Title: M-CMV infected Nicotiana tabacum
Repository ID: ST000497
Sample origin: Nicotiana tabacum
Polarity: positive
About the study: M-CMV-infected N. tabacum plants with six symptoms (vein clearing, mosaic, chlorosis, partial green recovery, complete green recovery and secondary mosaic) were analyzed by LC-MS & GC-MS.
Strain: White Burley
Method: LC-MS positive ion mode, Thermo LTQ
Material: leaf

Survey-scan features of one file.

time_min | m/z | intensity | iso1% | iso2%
2.32 | 130.1 | 1.6e6 | 9 | -
2.33 | 300.4 | 1.1e5 | - | -
2.33 | 301.2 | 6.3e4 | - | -
2.33 | 95.5 | 6.3e4 | - | -
2.34 | 545.2 | 2.4e5 | 24 | 5
2.36 | 387.1 | 8.2e4 | 23 | 10
2.38 | 318.1 | 1.7e5 | 17 | 4
2.38 | 323.2 | 7.1e4 | - | -
2.48 | 355.0 | 1.8e5 | 17 | 5
2.48 | 371.9 | 1.5e5 | 22 | -
2.48 | 95.7 | 1.1e5 | - | -
2.53 | 114.0 | 4.0e5 | 10 | -
2.54 | 300.2 | 1.2e5 | - | -
2.54 | 280.1 | 6.8e4 | 26 | -
2.54 | 304.1 | 1.2e5 | 23 | -
2.56 | 318.0 | 2.2e5 | 18 | 3
2.56 | 181.1 | 8.7e4 | - | -
2.56 | 323.2 | 7.0e4 | 33 | -
2.62 | 197.1 | 6.4e5 | - | -
2.62 | 198.0 | 2.1e5 | - | -
2.62 | 195.9 | 9.5e4 | - | -
2.63 | 404.1 | 1.5e5 | 23 | -
2.63 | 450.2 | 1.5e5 | 21 | -
2.63 | 291.2 | 7.6e4 | - | -
2.64 | 170.1 | 6.2e5 | 14 | -
2.64 | 187.1 | 1.7e5 | 16 | -
2.64 | 360.0 | 7.7e4 | 29 | -
2.65 | 169.1 | 2.6e6 | - | -
2.65 | 191.1 | 2.8e5 | 23 | -
2.65 | 359.1 | 1.3e5 | - | -
2.65 | 168.3 | 4.6e5 | - | -
2.65 | 254.1 | 1.4e5 | 13 | -
2.65 | 375.0 | 9.0e4 | 41 | -
2.65 | 329.2 | 6.7e4 | 25 | -
2.67 | 391.1 | 6.4e5 | 18 | 4
2.67 | 368.3 | 5.0e5 | - | -
2.67 | 202.0 | 3.7e5 | - | -
2.67 | 623.1 | 1.1e5 | 42 | 16
2.67 | 185.1 | 8.9e6 | 10 | -
2.67 | 369.0 | 1.5e6 | 21 | 3
